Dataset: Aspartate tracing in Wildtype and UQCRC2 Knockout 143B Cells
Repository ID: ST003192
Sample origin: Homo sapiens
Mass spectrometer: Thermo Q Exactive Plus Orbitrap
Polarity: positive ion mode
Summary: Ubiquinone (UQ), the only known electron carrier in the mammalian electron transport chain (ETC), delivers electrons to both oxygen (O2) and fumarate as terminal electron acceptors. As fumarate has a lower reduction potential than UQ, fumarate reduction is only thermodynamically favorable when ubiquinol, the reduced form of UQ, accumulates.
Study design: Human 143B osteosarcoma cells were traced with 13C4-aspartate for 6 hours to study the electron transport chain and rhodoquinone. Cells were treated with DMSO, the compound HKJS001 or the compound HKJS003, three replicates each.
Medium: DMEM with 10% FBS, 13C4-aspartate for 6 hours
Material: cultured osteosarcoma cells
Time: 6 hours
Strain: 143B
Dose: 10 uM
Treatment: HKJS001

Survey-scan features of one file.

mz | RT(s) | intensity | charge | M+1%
88.076 | 777 | 9.6e6 | - | -
74.097 | 777 | 8.3e6 | - | -
215.154 | 777 | 1.7e6 | - | -
157.079 | 777 | 9.9e5 | - | -
185.111 | 777 | 5.7e5 | - | -
104.107 | 777 | 4.3e5 | - | -
243.185 | 777 | 3.5e5 | 1 | 17
183.185 | 777 | 2.7e5 | - | -
171.149 | 780 | 7.8e6 | - | -
113.107 | 783 | 1.8e6 | - | -
119.086 | 783 | 5.8e5 | - | -
114.091 | 785 | 7.9e5 | - | -
98.985 | 788 | 1.4e6 | - | -
137.071 | 789 | 3.8e7 | 1 | 8
175.119 | 790 | 1.1e7 | 1 | 6
94.065 | 790 | 3.1e5 | - | -
74.097 | 792 | 9.1e6 | - | -
137.066 | 792 | 2.8e5 | - | -
157.079 | 792 | 2.8e5 | - | -
138.068 | 792 | 2.6e5 | - | -
119.086 | 793 | 6.0e5 | - | -
171.149 | 795 | 8.0e6 | - | -
75.100 | 802 | 4.5e5 | - | -
88.076 | 806 | 1.0e7 | - | -
88.076 | 809 | 1.0e7 | 1 | 5
74.097 | 811 | 9.2e6 | - | -
113.107 | 811 | 1.8e6 | - | -
114.091 | 811 | 7.4e5 | - | -
138.074 | 812 | 1.4e6 | - | -
157.079 | 815 | 6.1e5 | - | -
215.154 | 815 | 4.8e5 | - | -
185.110 | 815 | 2.5e5 | - | -
118.086 | 818 | 9.3e5 | - | -
215.154 | 822 | 3.6e5 | - | -
88.076 | 825 | 1.0e7 | - | -
118.086 | 831 | 9.7e5 | - | -
74.097 | 833 | 9.1e6 | - | -
215.153 | 840 | 2.5e5 | - | -
88.076 | 844 | 1.1e7 | - | -
171.149 | 855 | 7.6e6 | - | -
215.154 | 856 | 3.8e5 | 1 | 15
88.076 | 858 | 9.8e6 | - | -
118.086 | 858 | 1.0e6 | - | -
114.091 | 859 | 7.7e5 | - | -
171.149 | 863 | 7.5e6 | - | -
74.097 | 869 | 8.9e6 | - | -
114.091 | 872 | 7.7e5 | - | -
215.154 | 874 | 4.3e5 | - | -
157.079 | 874 | 4.3e5 | - | -
88.076 | 881 | 1.0e7 | - | -
171.149 | 881 | 7.9e6 | - | -
74.097 | 888 | 8.8e6 | - | -
113.107 | 888 | 1.8e6 | - | -
114.091 | 891 | 8.0e5 | - | -
157.079 | 893 | 3.2e5 | - | -
113.107 | 906 | 1.7e6 | - | -
215.154 | 912 | 5.4e5 | - | -
157.079 | 912 | 4.1e5 | - | -
185.110 | 912 | 2.6e5 | - | -
74.097 | 916 | 8.8e6 | - | -
113.107 | 917 | 1.9e6 | - | -
171.149 | 928 | 7.7e6 | - | -
171.149 | 933 | 7.6e6 | - | -
113.107 | 933 | 1.9e6 | - | -
74.097 | 939 | 1.0e7 | 1 | 5
215.154 | 939 | 2.8e5 | - | -
88.076 | 941 | 1.1e7 | - | -
184.073 | 941 | 3.3e6 | - | -
113.107 | 941 | 2.2e6 | - | -
130.050 | 941 | 1.8e6 | - | -
147.076 | 941 | 1.8e6 | - | -
137.071 | 941 | 4.6e5 | - | -
148.060 | 941 | 4.1e5 | - | -
84.045 | 942 | 3.7e5 | - | -
171.149 | 944 | 8.0e6 | - | -
114.091 | 957 | 8.2e5 | - | -
88.076 | 963 | 1.1e7 | - | -
114.091 | 963 | 7.7e5 | - | -
157.079 | 967 | 2.6e5 | - | -
74.097 | 982 | 8.5e6 | - | -
171.149 | 986 | 7.8e6 | - | -
